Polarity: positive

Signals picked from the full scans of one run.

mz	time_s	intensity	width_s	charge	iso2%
413.885	42	3.2e2	3	-	-
223.990	43	7.2e2	4	-	-
640.888	43	6.9e2	4	-	-
182.964	43	6.3e2	5	-	-
638.888	43	5.7e2	4	-	-
200.976	43	5.4e2	4	-	-
639.888	43	4.9e2	3	-	-
641.881	43	4.7e2	3	-	-
669.842	43	4.2e2	4	-	-
670.843	43	3.6e2	5	-	-
225.990	43	2.7e2	5	-	-
672.836	43	2.7e2	3	-	-
384.930	43	2.4e2	4	-	-
114.990	43	2.4e2	5	-	-
184.966	43	2.3e2	3	-	-
183.968	43	2.0e2	4	-	-
201.981	43	1.8e2	4	-	-
414.888	43	1.7e2	5	-	-
231.929	43	1.6e2	3	-	-
151.039	43	1.6e2	5	-	-
612.887	43	1.2e2	4	-	-
555.863	43	1.2e2	3	-	-
255.946	43	1.2e2	4	-	-
613.882	43	1.2e2	3	-	-
109.999	43	1.1e3	4	-	-
671.841	43	4.6e2	4	-	-
112.007	43	3.9e2	5	-	-
642.882	43	3.9e2	4	-	-
213.918	43	3.9e2	3	-	-
254.946	43	3.3e2	4	-	-
224.995	43	2.6e2	4	-	-
268.950	43	2.2e2	4	-	-
202.977	43	2.0e2	4	-	-
410.927	43	1.6e2	4	-	-
700.798	43	1.6e2	4	-	-
299.905	43	1.6e2	4	-	-
415.879	43	1.5e2	4	-	-
526.909	43	1.5e2	4	-	-
524.903	43	1.3e2	4	-	-
129.040	43	1.2e2	4	-	-
111.010	44	3.8e2	4	-	-
140.965	44	3.3e2	5	-	-
128.022	44	2.4e2	5	-	-
112.969	44	1.3e2	4	-	-
472.819	46	2.0e2	3	-	-
274.876	47	5.5e2	3	-	-
442.796	47	3.8e2	3	-	-
190.916	47	2.2e2	3	-	-
542.733	47	8.7e2	3	-	-
458.771	47	7.2e2	3	-	-
358.838	47	1.6e2	3	-	-
290.846	48	3.8e3	3	-	-
206.883	48	2.2e3	2	-	-
122.924	48	1.4e3	4	-	-
292.850	48	1.3e3	2	-	-
208.889	48	6.7e2	3	-	-
634.654	48	1.8e2	3	-	-
448.755	48	1.3e2	4	-	-
444.793	48	1.3e2	4	-	-
546.730	48	1.2e2	2	-	-
212.850	48	5.9e2	4	-	-
208.976	49	1.3e3	3	-	-
214.851	49	1.6e2	4	-	-
204.875	49	3.3e2	2	-	-
171.021	50	6.9e2	2	-	-
185.036	50	6.7e2	3	-	-
175.123	50	3.3e2	2	-	-
184.078	50	2.1e2	3	-	-
174.897	50	2.1e2	5	-	-
258.115	50	1.4e2	4	-	-
133.063	50	1.2e2	9	-	-
148.061	51	7.1e2	5	-	-
102.055	51	1.7e2	3	-	-
147.078	52	4.3e2	3	-	-
215.024	52	2.6e2	3	-	-
219.031	52	2.3e2	5	-	-
455.116	53	1.1e3	3	-	-
138.054	54	5.5e2	2	-	-
247.049	55	1.5e2	8	-	-
116.069	55	4.8e2	2	-	-
490.180	55	4.5e2	4	-	-
343.126	55	3.1e2	2	-	-
161.097	55	1.2e2	3	-	-
348.070	56	1.3e3	3	-	-
543.133	56	9.4e2	3	1	11
276.120	56	6.4e2	2	-	-
325.112	56	5.4e2	2	-	-
127.041	56	2.5e2	3	-	-
381.061	56	4.5e3	4	-	-
382.083	56	1.1e3	5	-	-
383.081	56	8.4e2	6	1	-
365.106	56	7.8e2	5	-	-
723.199	56	7.0e2	3	-	-
503.211	56	1.7e2	2	-	-
707.217	56	1.7e2	4	-	-
673.177	56	1.1e2	4	-	-
460.203	57	5.0e2	3	-	-
118.087	57	3.6e2	3	-	-
277.035	58	2.4e2	7	-	-
517.010	58	2.1e2	7	-	-
104.107	59	2.0e2	19	-	-
242.993	60	4.9e2	4	-	-
118.088	78	1.7e2	6	1	-
118.085	78	2.2e2	5	1	-
348.068	79	1.4e3	2	-	-
277.036	79	2.1e2	3	-	-
150.062	84	1.8e2	7	-	-
133.037	85	1.3e2	6	-	-
169.017	90	1.9e2	7	-	-
242.994	90	2.0e2	7	-	-
438.981	92	1.6e2	6	-	-
393.985	92	2.7e2	8	1	-
437.979	93	2.1e2	7	-	-
139.005	93	2.0e2	6	-	-
129.020	93	2.2e2	9	-	-
337.092	100	1.4e2	8	-	-
123.044	107	5.6e2	5	-	-
165.056	107	5.5e2	11	-	-
643.169	108	5.5e2	3	-	-
322.085	108	5.4e2	2	1	-
322.591	108	1.8e2	3	-	-
330.062	108	2.0e2	4	-	-
514.124	108	1.1e2	4	-	-
332.138	109	2.7e2	3	-	-
136.077	112	3.3e2	5	1	-
182.081	112	7.7e2	5	-	-
147.047	112	1.1e2	5	-	-
613.159	113	4.2e2	4	1	-
307.079	113	3.3e2	5	-	-
408.005	113	1.2e2	4	-	-
346.055	114	2.1e2	4	-	-
101.023	114	2.1e2	5	-	-
132.100	117	5.9e2	3	-	-
348.075	117	3.6e2	3	-	-
136.062	118	5.4e2	3	-	-
269.110	118	5.2e2	4	-	-
132.098	122	8.0e2	4	-	-
152.059	122	3.0e2	3	-	-
284.106	122	1.6e2	2	-	-
346.115	126	2.1e2	3	-	-
334.164	127	1.8e2	2	-	-
261.146	130	1.4e2	2	-	-
568.138	132	1.1e2	5	-	-
538.124	137	1.2e2	3	-	-
167.095	152	2.7e2	3	-	-
121.087	152	2.3e2	3	-	-
220.119	162	6.6e2	3	-	-
219.138	162	3.2e2	3	-	-
203.141	170	1.8e2	2	-	-
474.175	175	7.5e2	3	1	-
319.140	176	1.2e2	3	-	-
298.101	182	1.1e2	3	-	-
501.125	183	2.0e2	3	-	-
235.148	185	3.4e2	3	-	-
229.158	186	1.2e2	4	-	-
448.193	187	1.0e3	3	-	-
189.076	191	2.2e2	3	-	-
307.170	193	1.9e2	4	-	-
561.242	195	3.2e2	3	1	-
359.234	197	1.4e2	2	-	-
338.089	197	5.0e2	3	-	-
231.173	199	3.4e2	3	-	-
347.142	213	1.5e2	3	-	-
438.190	213	3.0e2	4	1	-
582.154	216	2.6e3	3	1	-
613.139	216	1.6e2	3	-	-
580.145	216	2.5e2	3	-	-
579.140	217	1.6e2	4	-	-
438.193	218	2.9e2	4	-	-
177.058	219	2.2e2	3	-	-
449.110	220	2.6e2	5	-	-
467.120	220	2.3e2	3	-	-
655.190	222	2.1e2	3	-	-
581.151	223	1.2e3	3	-	-
408.185	226	2.3e2	2	-	-
595.164	227	2.2e2	5	-	-
603.135	227	1.3e2	6	-	-
581.115	227	9.7e3	5	-	-
582.154	227	4.6e3	7	1	6
1161.307	227	4.7e2	6	1	-
1741.351	227	4.3e2	3	1	-
579.139	227	3.1e2	4	-	-
1214.219	227	1.6e2	5	1	-
563.139	228	3.8e2	6	-	-
580.145	228	3.6e2	7	-	-
613.148	228	2.7e2	5	1	-
584.153	230	2.4e2	5	-	-
245.192	230	2.8e2	2	-	-
408.184	230	2.3e2	3	-	-
547.150	232	2.2e2	4	-	-
566.160	233	2.2e3	3	1	-
458.227	234	1.2e2	3	-	-
612.169	235	5.3e3	4	1	-
449.110	235	5.6e2	3	-	-
1832.358	235	1.5e2	2	-	-
665.094	235	1.5e2	5	-	-
209.161	235	1.3e2	3	-	-
1221.324	235	4.2e2	3	1	-
609.151	235	2.7e2	4	-	-
643.157	235	2.0e2	4	-	-
1275.244	235	1.6e2	3	-	-
665.081	235	1.4e2	5	1	-
610.154	236	3.7e2	4	-	-
633.148	236	1.3e2	3	-	-
727.216	238	2.0e2	3	-	-
565.157	238	1.1e3	3	-	-
595.166	239	3.6e2	3	-	-
355.071	240	2.5e2	5	-	-
337.052	241	1.5e3	5	-	-
338.063	241	3.4e2	5	-	-
245.190	242	2.9e2	3	-	-
547.144	243	6.2e2	3	-	-
565.114	244	9.1e3	2	-	-
566.158	244	4.8e3	5	1	4
1693.373	244	3.7e2	3	1	44
1130.305	244	2.2e2	3	-	-
340.080	245	5.5e2	3	-	-
956.139	245	1.3e2	4	-	-
450.113	247	1.0e3	3	1	-
431.097	247	1.3e2	3	-	-
773.196	249	1.8e2	2	-	-
547.146	249	4.0e2	4	-	-
587.141	249	1.5e2	5	-	-
1129.316	250	1.5e2	3	1	-
596.171	257	5.3e3	4	1	4
433.114	257	7.8e2	4	-	-
649.091	257	2.2e2	4	1	29
617.152	257	1.7e2	5	1	-
648.084	257	2.7e2	4	-	-
1242.247	257	2.4e2	2	-	-
434.125	257	1.9e2	3	-	-
480.222	259	1.1e3	3	1	-
579.176	261	3.7e2	2	1	11
758.208	263	4.4e3	3	1	-
811.130	263	1.5e2	3	-	-
779.180	263	1.1e2	3	-	-
482.239	264	4.3e2	4	-	-
787.213	265	8.8e3	3	1	10
626.184	265	4.6e3	4	1	-
463.124	265	3.3e2	3	-	-
647.161	265	1.4e2	4	-	-
678.095	265	1.7e2	5	-	-
679.100	265	1.5e2	4	-	-
480.224	266	8.6e2	4	1	-
536.161	266	2.9e2	3	-	-
535.149	267	7.9e2	3	-	-
482.242	269	2.4e2	4	-	-
801.231	270	1.1e2	3	-	-
279.174	271	1.5e2	4	-	-
683.151	271	1.5e3	3	1	-
653.145	271	1.5e2	4	-	-
433.116	273	8.5e2	4	1	-
757.205	274	2.6e2	4	-	-
579.169	276	2.0e2	5	-	-
347.172	277	2.1e2	3	-	-
339.078	278	3.4e2	4	-	-
503.193	279	8.6e2	3	1	-
669.163	279	1.8e2	3	-	-
520.196	279	1.1e2	3	-	-
757.207	280	8.6e2	3	1	13
787.211	280	3.0e2	3	-	-
147.046	281	1.4e2	4	-	-
463.125	283	8.1e2	3	1	8
449.111	284	6.3e2	3	-	-
655.188	285	1.7e2	3	-	-
339.082	285	1.4e2	5	-	-
479.122	286	2.5e2	3	-	-
321.065	286	1.8e2	3	-	-
801.226	290	1.1e4	3	1	8
741.210	291	6.8e3	3	1	9
1293.366	291	3.0e2	3	1	-
493.126	292	4.4e3	4	-	-
331.068	292	3.3e3	2	-	-
494.136	292	1.3e3	4	1	4
332.086	292	9.2e2	4	-	-
1233.342	292	1.8e2	4	1	-
772.225	292	5.2e3	4	1	6
1263.350	292	4.9e2	3	1	26
825.145	293	1.4e2	4	-	-
824.135	293	1.5e2	3	-	-
655.192	294	4.9e2	3	1	-
301.074	295	5.9e2	4	-	-
463.128	295	3.8e2	3	-	-
671.202	299	1.2e2	5	-	-
569.324	300	3.3e2	4	2	-
639.195	302	2.8e3	3	1	-
609.190	303	2.6e2	3	-	-
689.214	305	5.9e2	4	1	-
577.160	305	7.6e2	3	-	-
447.188	306	2.2e2	3	-	-
625.184	307	7.0e2	3	-	-
741.211	307	1.2e3	3	1	11
317.037	308	1.2e2	5	-	-
801.235	309	2.8e2	3	1	-
771.223	309	1.1e3	4	1	13
659.212	313	1.5e2	3	-	-
353.091	314	4.7e2	6	-	-
859.202	316	6.6e2	3	1	-
492.130	317	1.8e2	4	-	-
331.086	317	1.8e2	7	-	-
1038.186	317	1.4e2	4	-	-
493.115	318	6.0e3	2	-	-
494.134	318	2.1e3	4	-	-
985.277	318	1.9e3	3	1	16
495.146	318	4.9e2	3	-	-
214.187	318	2.5e2	3	-	-
527.154	318	1.6e2	4	-	-
689.216	319	7.3e2	3	1	10
829.189	319	1.4e2	3	1	-
1039.206	319	1.2e2	4	-	-
463.127	319	5.7e2	4	-	-
744.223	329	1.5e2	4	-	-
831.238	330	4.1e2	4	-	-
493.138	331	7.4e2	4	-	-
719.227	331	9.1e2	3	1	-
745.205	331	2.6e2	4	-	-
754.265	331	2.0e2	3	1	-
759.221	331	1.4e2	4	-	-
689.216	332	8.8e2	4	1	-
515.158	332	3.0e2	4	-	-
801.234	340	5.7e2	4	1	-
689.216	342	9.2e2	3	1	-
771.221	345	1.4e2	4	-	-
213.154	346	1.7e2	3	-	-
579.141	348	2.2e2	3	1	-
411.039	349	1.3e2	4	-	-
557.169	350	4.0e2	4	-	-
558.182	350	1.3e2	3	-	-
689.217	368	1.7e2	5	-	-
179.148	378	1.2e2	3	-	-
399.202	379	2.1e2	3	-	-
1580.397	384	1.2e2	3	-	-
761.238	384	2.4e3	4	1	12
557.168	384	1.1e3	3	1	-
796.276	384	8.6e2	3	1	13
801.230	384	4.9e2	4	1	15
873.186	384	2.0e2	5	-	-
158.966	389	1.5e2	66	-	-
158.964	402	1.5e2	4	-	-
599.313	420	1.3e2	2	-	-
158.966	423	1.6e2	29	-	-
331.081	424	1.1e3	6	-	-
332.091	425	2.3e2	5	-	-
527.158	426	6.1e2	4	-	-
346.265	429	1.2e2	4	-	-
710.374	429	1.5e3	4	1	21
351.214	429	1.4e3	4	1	-
293.213	429	1.0e3	5	-	-
713.384	429	4.6e2	4	-	-
195.140	429	4.6e2	4	1	-
679.442	429	2.8e2	3	1	-
505.356	429	1.9e2	3	-	-
149.137	429	1.6e2	5	-	-
385.160	429	1.4e2	3	-	-
213.154	429	1.1e2	4	-	-
275.197	430	1.4e3	4	-	-
293.210	430	9.9e2	3	-	-
276.209	430	3.6e2	4	-	-
364.138	430	3.4e2	5	-	-
715.381	430	1.9e2	3	-	-
266.066	430	1.5e2	5	-	-
257.194	430	1.4e2	3	-	-
527.153	438	3.6e2	4	-	-
226.185	442	1.2e2	5	-	-
158.965	448	1.7e2	20	-	-
165.131	451	1.4e2	4	-	-
683.477	455	2.8e2	3	-	-
307.094	455	1.9e2	5	-	-
366.153	455	1.7e2	5	-	-
266.067	455	1.6e2	6	-	-
387.178	455	1.4e2	4	-	-
714.406	456	1.5e3	4	1	-
353.228	456	1.4e3	3	-	-
295.226	456	1.0e3	2	1	-
195.140	456	6.4e2	5	-	-
717.414	456	5.8e2	4	1	36
149.136	456	2.2e2	5	-	-
385.173	456	2.0e2	5	-	-
278.226	456	1.5e2	3	-	-
177.131	456	1.2e2	5	-	-
277.219	456	6.3e2	4	-	-
354.236	456	3.2e2	5	-	-
159.121	456	1.2e2	4	-	-
158.966	459	1.5e2	7	-	-
271.087	461	1.8e2	4	-	-
237.150	461	1.6e2	4	-	-
482.234	462	1.2e3	4	1	12
179.142	462	9.0e2	5	-	-
161.132	462	7.2e2	4	-	-
197.157	462	3.2e2	4	-	-
485.246	462	2.8e2	3	-	-
269.088	462	2.7e2	5	-	-
238.070	462	2.3e2	6	-	-
180.151	462	1.7e2	4	-	-
162.139	462	1.3e2	4	-	-
279.096	463	1.9e2	6	-	-
158.967	468	1.7e2	9	-	-
549.308	477	8.4e2	5	1	-
567.317	477	4.3e2	4	1	-
301.260	477	2.3e2	5	-	-
